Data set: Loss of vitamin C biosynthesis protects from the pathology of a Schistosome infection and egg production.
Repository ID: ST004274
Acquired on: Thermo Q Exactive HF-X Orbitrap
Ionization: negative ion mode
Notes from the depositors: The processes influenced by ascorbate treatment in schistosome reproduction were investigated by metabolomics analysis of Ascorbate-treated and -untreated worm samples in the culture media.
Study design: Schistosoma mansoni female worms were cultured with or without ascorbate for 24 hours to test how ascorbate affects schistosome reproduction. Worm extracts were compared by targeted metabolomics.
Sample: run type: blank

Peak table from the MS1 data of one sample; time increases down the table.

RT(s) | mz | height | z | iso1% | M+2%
179 | 695.312 | 1.9e5 | - | - | -
179 | 139.040 | 1.4e5 | - | - | -
179 | 124.040 | 1.1e5 | - | - | -
179 | 201.025 | 9.4e4 | - | - | -
180 | 298.943 | 1.7e6 | - | - | -
180 | 95.980 | 1.4e6 | - | - | -
180 | 346.133 | 1.3e6 | - | - | -
180 | 178.051 | 4.5e5 | - | - | -
180 | 96.970 | 4.4e5 | - | - | -
180 | 169.098 | 3.9e5 | - | - | -
180 | 215.982 | 3.2e5 | - | - | -
180 | 109.942 | 2.8e5 | - | - | -
180 | 194.940 | 2.4e5 | - | - | -
180 | 210.914 | 2.1e5 | - | - | -
180 | 144.992 | 2.0e5 | - | - | -
180 | 274.120 | 1.7e5 | - | - | -
180 | 228.932 | 1.7e5 | - | - | -
180 | 447.135 | 1.6e5 | - | - | -
180 | 80.012 | 1.5e5 | - | - | -
180 | 144.066 | 1.5e5 | - | - | -
180 | 138.944 | 1.5e5 | - | - | -
180 | 135.459 | 1.2e5 | - | - | -
180 | 209.046 | 1.2e5 | - | - | -
180 | 241.145 | 1.0e5 | - | - | -
180 | 160.949 | 9.3e4 | - | - | -
180 | 323.169 | 9.0e4 | - | - | -
180 | 147.030 | 8.8e4 | - | - | -
180 | 162.893 | 7.5e4 | - | - | -
181 | 225.439 | 2.9e5 | - | - | -
181 | 183.066 | 1.3e5 | - | - | -
181 | 137.991 | 1.1e5 | - | - | -
181 | 225.088 | 1.1e5 | - | - | -
181 | 186.085 | 8.8e4 | - | - | -
183 | 85.030 | 1.7e6 | - | - | -
183 | 255.239 | 4.0e5 | - | - | -
183 | 253.218 | 2.0e5 | - | - | -
183 | 206.047 | 1.4e5 | - | - | -
183 | 270.935 | 1.2e5 | - | - | -
184 | 167.058 | 2.9e5 | - | - | -
184 | 142.957 | 1.6e5 | - | - | -
184 | 233.155 | 1.5e5 | - | - | -
184 | 341.196 | 1.4e5 | - | - | -
185 | 156.998 | 4.2e5 | - | - | -
185 | 136.991 | 3.2e5 | - | - | -
185 | 217.119 | 2.4e5 | - | - | -
185 | 138.941 | 1.7e5 | - | - | -
185 | 112.040 | 1.1e5 | - | - | -
185 | 169.049 | 1.0e5 | - | - | -
186 | 143.035 | 5.9e5 | - | - | -
186 | 79.957 | 3.5e5 | - | - | -
186 | 373.045 | 1.5e5 | - | - | -
186 | 125.024 | 1.4e5 | - | - | -
186 | 166.015 | 8.8e4 | - | - | -
187 | 135.042 | 1.3e6 | - | - | -
187 | 377.027 | 1.8e5 | - | - | -
187 | 342.123 | 1.6e5 | - | - | -
187 | 180.016 | 1.4e5 | - | - | -
187 | 111.937 | 1.3e5 | - | - | -
187 | 156.067 | 1.2e5 | - | - | -
187 | 221.082 | 1.1e5 | - | - | -
187 | 142.996 | 1.1e5 | - | - | -
188 | 106.981 | 6.1e5 | - | - | -
188 | 173.957 | 6.1e5 | - | - | -
188 | 289.070 | 5.0e5 | - | - | -
188 | 94.963 | 4.6e5 | - | - | -
188 | 118.059 | 4.3e5 | - | - | -
188 | 255.237 | 4.3e5 | - | - | -
188 | 135.018 | 3.4e5 | - | - | -
188 | 352.065 | 3.4e5 | - | - | -
188 | 135.036 | 3.4e5 | - | - | -
188 | 167.020 | 3.4e5 | - | - | -
188 | 352.924 | 3.1e5 | - | - | -
188 | 135.058 | 2.5e5 | - | - | -
188 | 158.912 | 2.5e5 | - | - | -
188 | 194.940 | 2.4e5 | - | - | -
188 | 279.064 | 2.3e5 | - | - | -
188 | 160.911 | 2.2e5 | - | - | -
188 | 257.041 | 1.9e5 | - | - | -
188 | 201.026 | 1.5e5 | - | - | -
188 | 211.059 | 1.5e5 | - | - | -
188 | 169.050 | 1.3e5 | - | - | -
188 | 158.046 | 1.3e5 | - | - | -
188 | 217.072 | 1.3e5 | - | - | -
188 | 135.974 | 1.3e5 | - | - | -
188 | 135.916 | 1.1e5 | - | - | -
189 | 288.058 | 1.8e5 | - | - | -
189 | 272.098 | 1.4e5 | - | - | -
189 | 317.250 | 1.2e5 | - | - | -
189 | 134.633 | 9.6e4 | - | - | -
189 | 417.211 | 8.7e4 | - | - | -
191 | 586.118 | 1.9e5 | - | - | -
191 | 217.003 | 1.7e5 | - | - | -
191 | 233.030 | 1.6e5 | - | - | -
191 | 356.057 | 1.5e5 | - | - | -
191 | 78.959 | 1.4e5 | - | - | -
191 | 447.134 | 1.3e5 | - | - | -
191 | 108.022 | 1.1e5 | - | - | -
191 | 227.165 | 1.1e5 | - | - | -
192 | 214.145 | 2.4e5 | - | - | -
192 | 415.024 | 2.2e5 | - | - | -
192 | 142.026 | 1.9e5 | - | - | -
192 | 411.008 | 1.9e5 | - | - | -
192 | 314.928 | 1.1e5 | - | - | -
192 | 152.072 | 1.0e5 | - | - | -
193 | 254.961 | 2.6e5 | - | - | -
193 | 127.015 | 2.2e5 | - | - | -
193 | 217.017 | 1.6e5 | - | - | -
193 | 393.002 | 1.6e5 | - | - | -
193 | 729.087 | 1.4e5 | - | - | -
193 | 155.038 | 1.4e5 | - | - | -
193 | 213.077 | 1.1e5 | - | - | -
193 | 76.971 | 1.1e5 | - | - | -
193 | 105.000 | 9.7e4 | - | - | -
193 | 352.041 | 9.7e4 | - | - | -
194 | 155.004 | 4.5e5 | - | - | -
194 | 148.906 | 4.5e5 | - | - | -
194 | 210.088 | 3.0e5 | - | - | -
194 | 116.921 | 2.1e5 | - | - | -
194 | 430.997 | 1.6e5 | - | - | -
194 | 161.082 | 1.5e5 | - | - | -
194 | 233.924 | 1.4e5 | - | - | -
194 | 88.263 | 1.4e5 | - | - | -
194 | 154.967 | 1.3e5 | - | - | -
194 | 144.075 | 1.3e5 | - | - | -
194 | 241.145 | 1.0e5 | - | - | -
194 | 201.113 | 9.6e4 | - | - | -
194 | 89.026 | 9.5e4 | - | - | -
194 | 139.977 | 9.3e4 | - | - | -
194 | 128.950 | 9.3e4 | - | - | -
194 | 149.027 | 7.3e4 | - | - | -
195 | 134.973 | 5.3e5 | - | - | -
195 | 457.034 | 2.8e5 | - | - | -
195 | 435.052 | 2.1e5 | - | - | -
195 | 77.970 | 1.9e5 | - | - | -
195 | 229.039 | 1.8e5 | - | - | -
195 | 225.008 | 1.8e5 | - | - | -
195 | 198.966 | 1.8e5 | - | - | -
195 | 255.225 | 1.7e5 | - | - | -
195 | 227.093 | 1.6e5 | - | - | -
195 | 365.267 | 1.3e5 | - | - | -
195 | 154.015 | 9.6e4 | - | - | -
195 | 151.061 | 9.4e4 | - | - | -
195 | 183.013 | 9.4e4 | - | - | -
195 | 137.996 | 8.3e4 | - | - | -
196 | 111.020 | 1.6e6 | - | - | -
196 | 391.005 | 1.3e6 | 1 | 21 | -
196 | 135.074 | 1.1e6 | - | - | -
196 | 176.984 | 1.1e6 | - | - | -
196 | 355.056 | 1.0e6 | - | - | -
196 | 564.137 | 5.3e5 | 1 | 24 | -
196 | 79.957 | 4.3e5 | - | - | -
196 | 213.038 | 3.9e5 | - | - | -
196 | 232.979 | 3.6e5 | - | - | -
196 | 248.058 | 2.7e5 | - | - | -
196 | 128.933 | 2.5e5 | - | - | -
196 | 271.105 | 2.5e5 | - | - | -
196 | 214.940 | 1.6e5 | - | - | -
196 | 234.064 | 1.5e5 | - | - | -
196 | 352.105 | 1.4e5 | - | - | -
196 | 184.938 | 1.4e5 | - | - | -
196 | 129.083 | 1.3e5 | - | - | -
196 | 158.046 | 1.2e5 | - | - | -
196 | 113.926 | 1.2e5 | - | - | -
196 | 94.983 | 1.2e5 | - | - | -
196 | 105.019 | 1.1e5 | - | - | -
196 | 135.941 | 1.1e5 | - | - | -
196 | 239.140 | 1.0e5 | - | - | -
196 | 174.962 | 9.8e4 | - | - | -
196 | 285.207 | 9.4e4 | - | - | -
196 | 242.221 | 9.3e4 | - | - | -
196 | 136.971 | 8.3e4 | - | - | -
196 | 183.103 | 8.1e4 | - | - | -
197 | 130.944 | 1.3e6 | - | - | -
197 | 126.936 | 3.5e5 | - | - | -
197 | 258.921 | 1.6e5 | - | - | -
197 | 129.028 | 1.2e5 | - | - | -
197 | 166.015 | 1.0e5 | - | - | -
197 | 169.051 | 8.8e4 | - | - | -
199 | 83.050 | 4.9e5 | - | - | -
199 | 132.923 | 3.9e5 | - | - | -
199 | 156.999 | 2.4e5 | - | - | -
199 | 180.879 | 1.7e5 | - | - | -
199 | 239.051 | 1.4e5 | - | - | -
199 | 229.012 | 1.0e5 | - | - | -
199 | 156.944 | 9.4e4 | - | - | -
199 | 164.984 | 7.9e4 | - | - | -
200 | 154.947 | 1.3e6 | - | - | -
200 | 232.925 | 5.5e5 | - | - | -
200 | 168.999 | 2.8e5 | - | - | -
200 | 194.940 | 2.3e5 | - | - | -
200 | 121.005 | 2.3e5 | - | - | -
200 | 203.033 | 2.3e5 | - | - | -
200 | 247.072 | 2.3e5 | - | - | -
200 | 130.957 | 2.0e5 | - | - | -
200 | 131.944 | 1.7e5 | - | - | -
200 | 178.963 | 1.6e5 | - | - | -
200 | 154.087 | 1.6e5 | - | - | -
200 | 254.907 | 1.3e5 | - | - | -
200 | 186.056 | 1.3e5 | - | - | -
200 | 124.002 | 8.8e4 | - | - | -
201 | 148.906 | 5.0e5 | - | - | -
201 | 151.040 | 1.2e5 | - | - | -
201 | 134.036 | 1.1e5 | - | - | -
201 | 135.942 | 9.3e4 | - | - | -
201 | 164.978 | 8.0e4 | - | - | -
202 | 248.058 | 2.4e5 | - | - | -
202 | 100.986 | 1.3e5 | - | - | -
202 | 242.985 | 1.1e5 | - | - | -
202 | 150.989 | 1.0e5 | - | - | -
202 | 160.949 | 9.8e4 | - | - | -
203 | 143.071 | 1.6e6 | - | - | -
203 | 146.908 | 1.5e6 | - | - | -
203 | 178.880 | 1.4e6 | - | - | -
203 | 194.906 | 7.8e5 | - | - | -
203 | 138.987 | 5.6e5 | - | - | -
203 | 94.998 | 3.8e5 | - | - | -
203 | 198.954 | 2.9e5 | - | - | -
203 | 155.874 | 2.4e5 | - | - | -
203 | 156.955 | 2.3e5 | - | - | -
203 | 183.033 | 1.9e5 | - | - | -
203 | 172.929 | 1.7e5 | - | - | -
203 | 118.992 | 1.4e5 | - | - | -
203 | 155.947 | 1.2e5 | - | - | -
203 | 136.974 | 1.2e5 | - | - | -
203 | 134.895 | 1.2e5 | - | - | -
203 | 99.926 | 1.1e5 | - | - | -
203 | 136.000 | 1.0e5 | - | - | -
203 | 141.048 | 1.0e5 | - | - | -
203 | 199.061 | 9.6e4 | - | - | -
203 | 238.901 | 8.1e4 | - | - | -
203 | 409.236 | 7.8e4 | - | - | -
203 | 123.034 | 7.4e4 | - | - | -
203 | 97.029 | 7.1e4 | - | - | -
203 | 166.094 | 5.6e4 | - | - | -
204 | 371.060 | 2.7e5 | - | - | -
204 | 204.971 | 2.6e5 | - | - | -
204 | 192.958 | 2.5e5 | - | - | -
204 | 162.960 | 1.7e5 | - | - | -
204 | 261.135 | 1.2e5 | - | - | -
204 | 80.012 | 1.2e5 | - | - | -
204 | 123.056 | 1.1e5 | - | - | -
204 | 260.880 | 1.1e5 | - | - | -
204 | 441.224 | 8.9e4 | - | - | -
204 | 160.935 | 8.3e4 | - | - | -
204 | 250.145 | 7.1e4 | - | - | -
205 | 204.913 | 3.4e5 | - | - | -
205 | 119.947 | 1.1e5 | - | - | -
205 | 224.013 | 8.5e4 | - | - | -
205 | 180.952 | 7.8e4 | - | - | -
205 | 127.003 | 5.5e4 | - | - | -
207 | 129.030 | 1.3e5 | - | - | -
207 | 196.900 | 8.7e4 | - | - | -
207 | 179.919 | 7.1e4 | - | - | -
207 | 178.934 | 7.1e4 | - | - | -
207 | 132.946 | 7.0e4 | - | - | -
207 | 326.852 | 6.6e4 | - | - | -
208 | 146.908 | 1.2e6 | - | - | -
208 | 126.953 | 1.1e5 | - | - | -
208 | 262.872 | 8.4e4 | - | - | -
208 | 212.874 | 5.5e4 | - | - | -
209 | 148.906 | 5.1e5 | - | - | -
209 | 92.928 | 2.0e5 | - | - | -
209 | 121.039 | 9.2e4 | - | - | -
209 | 417.322 | 9.0e4 | - | - | -
209 | 119.059 | 7.4e4 | - | - | -
209 | 200.174 | 6.8e4 | - | - | -
209 | 241.181 | 4.7e4 | - | - | -
210 | 72.009 | 8.0e4 | - | - | -
210 | 696.316 | 6.1e4 | - | - | -
211 | 116.972 | 2.8e5 | - | - | -
211 | 169.834 | 2.4e5 | - | - | -
211 | 431.229 | 6.3e4 | - | - | -
211 | 114.980 | 5.0e4 | - | - | -
212 | 160.868 | 2.8e5 | - | - | -
212 | 162.866 | 1.7e5 | - | - | -
212 | 238.911 | 7.4e4 | - | - | -
212 | 108.902 | 6.6e4 | - | - | -
212 | 222.937 | 5.2e4 | - | - | -
213 | 101.042 | 5.1e4 | - | - | -
213 | 233.030 | 5.0e4 | - | - | -
215 | 114.936 | 1.4e6 | - | - | -
215 | 160.869 | 1.5e5 | - | - | -
215 | 171.832 | 1.4e5 | - | - | -
215 | 300.182 | 7.5e4 | - | - | -
215 | 182.989 | 7.3e4 | - | - | -
215 | 194.046 | 6.7e4 | - | - | -
215 | 137.975 | 5.5e4 | - | - | -
215 | 219.007 | 5.3e4 | - | - | -
215 | 165.040 | 5.0e4 | - | - | -
216 | 224.166 | 5.5e5 | 1 | 13 | -
216 | 167.837 | 3.1e5 | - | - | -
216 | 402.359 | 1.7e5 | - | - | -
216 | 121.055 | 1.5e5 | - | - | -
216 | 122.072 | 1.0e5 | - | - | -
216 | 94.998 | 6.0e4 | - | - | -
216 | 157.872 | 5.0e4 | - | - | -
216 | 221.082 | 4.8e4 | - | - | -
217 | 147.030 | 7.1e4 | - | - | -
217 | 136.000 | 5.9e4 | - | - | -
217 | 280.983 | 5.1e4 | - | - | -
219 | 255.241 | 9.2e4 | - | - | -
220 | 87.061 | 1.3e5 | - | - | -
220 | 84.991 | 7.4e4 | - | - | -
222 | 171.833 | 8.6e4 | - | - | -
222 | 278.176 | 8.3e4 | - | - | -
222 | 198.966 | 6.1e4 | - | - | -
222 | 136.863 | 4.7e4 | - | - | -
223 | 255.226 | 1.1e5 | - | - | -
223 | 164.035 | 5.6e4 | - | - | -
223 | 220.991 | 5.5e4 | - | - | -
224 | 126.017 | 8.1e5 | - | - | -
224 | 255.310 | 1.2e5 | - | - | -
224 | 165.056 | 5.2e4 | - | - | -
226 | 121.031 | 9.2e5 | - | - | -
226 | 179.056 | 1.8e5 | - | - | -
226 | 171.831 | 9.7e4 | - | - | -
227 | 85.044 | 9.0e4 | - | - | -
227 | 85.015 | 8.4e4 | - | - | -
227 | 141.013 | 7.4e4 | - | - | -
227 | 123.904 | 6.3e4 | - | - | -
230 | 385.975 | 2.8e5 | - | - | -
230 | 242.221 | 5.1e4 | - | - | -
231 | 83.025 | 1.3e5 | - | - | -
231 | 173.831 | 5.9e4 | - | - | -
231 | 90.010 | 5.8e4 | - | - | -
231 | 167.033 | 5.4e4 | - | - | -
231 | 337.236 | 5.0e4 | - | - | -
232 | 133.992 | 1.6e6 | 1 | 3 | 4
232 | 298.943 | 1.9e5 | - | - | -
232 | 80.965 | 1.7e5 | - | - | -
232 | 129.083 | 8.2e4 | - | - | -
232 | 136.863 | 7.0e4 | - | - | -
232 | 104.021 | 6.9e4 | - | - | -
232 | 106.041 | 5.7e4 | - | - | -
233 | 105.017 | 1.5e5 | - | - | -
234 | 129.019 | 1.1e6 | 1 | 4 | -
234 | 241.120 | 3.4e5 | - | - | -
234 | 179.056 | 2.0e5 | - | - | -
234 | 85.015 | 1.1e5 | - | - | -
234 | 227.140 | 7.2e4 | - | - | -
234 | 141.092 | 5.3e4 | - | - | -
235 | 141.020 | 9.6e4 | - | - | -
236 | 118.051 | 1.0e5 | - | - | -
236 | 141.030 | 5.9e4 | - | - | -
236 | 101.080 | 5.1e4 | - | - | -
236 | 108.045 | 5.0e4 | - | - | -
236 | 318.864 | 4.8e4 | - | - | -
238 | 99.010 | 1.8e5 | - | - | -
238 | 124.004 | 6.8e4 | - | - | -
238 | 127.051 | 5.5e4 | - | - | -
238 | 155.046 | 5.4e4 | - | - | -
238 | 131.063 | 4.8e4 | - | - | -
239 | 179.056 | 1.9e5 | - | - | -
239 | 99.027 | 8.3e4 | - | - | -
240 | 151.007 | 6.7e4 | - | - | -
240 | 98.991 | 5.7e4 | - | - | -
240 | 184.062 | 4.9e4 | - | - | -
241 | 73.029 | 1.7e6 | - | - | -
241 | 132.935 | 7.4e4 | - | - | -
241 | 146.046 | 6.7e4 | - | - | -
241 | 90.010 | 5.2e4 | - | - | -
242 | 130.939 | 1.6e6 | - | - | -
242 | 170.833 | 1.4e6 | 1 | 5 | 50
242 | 168.836 | 8.8e5 | - | - | -
242 | 649.783 | 1.4e5 | - | - | -
242 | 174.827 | 1.4e5 | - | - | -
242 | 203.095 | 8.0e4 | - | - | -
242 | 169.993 | 7.9e4 | - | - | -
243 | 114.936 | 1.1e6 | - | - | -
243 | 158.970 | 9.0e4 | - | - | -
243 | 236.093 | 8.0e4 | - | - | -
243 | 213.920 | 7.7e4 | - | - | -
243 | 141.020 | 6.6e4 | - | - | -
243 | 202.072 | 5.2e4 | - | - | -
243 | 117.033 | 4.7e4 | - | - | -
245 | 192.103 | 5.4e4 | - | - | -
245 | 124.004 | 5.4e4 | - | - | -
245 | 326.909 | 5.1e4 | - | - | -
246 | 137.036 | 2.4e5 | - | - | -
247 | 283.177 | 5.4e4 | - | - | -
248 | 135.945 | 3.6e5 | - | - | -
248 | 255.310 | 1.1e5 | - | - | -
248 | 231.135 | 1.0e5 | - | - | -
248 | 145.014 | 9.0e4 | - | - | -
248 | 187.117 | 6.9e4 | - | - | -
248 | 85.044 | 5.9e4 | - | - | -
248 | 174.955 | 5.2e4 | - | - | -
248 | 283.355 | 4.9e4 | - | - | -
249 | 136.863 | 7.3e4 | - | - | -
249 | 173.957 | 5.7e4 | - | - | -
250 | 141.019 | 1.5e5 | - | - | -
250 | 207.051 | 9.8e4 | - | - | -
250 | 141.013 | 8.0e4 | - | - | -
250 | 342.883 | 5.1e4 | - | - | -
250 | 280.983 | 4.9e4 | - | - | -
252 | 186.114 | 6.0e5 | - | - | -
252 | 220.945 | 2.1e5 | - | - | -
252 | 152.035 | 1.3e5 | - | - | -
252 | 302.890 | 1.1e5 | - | - | -
252 | 221.067 | 1.0e5 | - | - | -
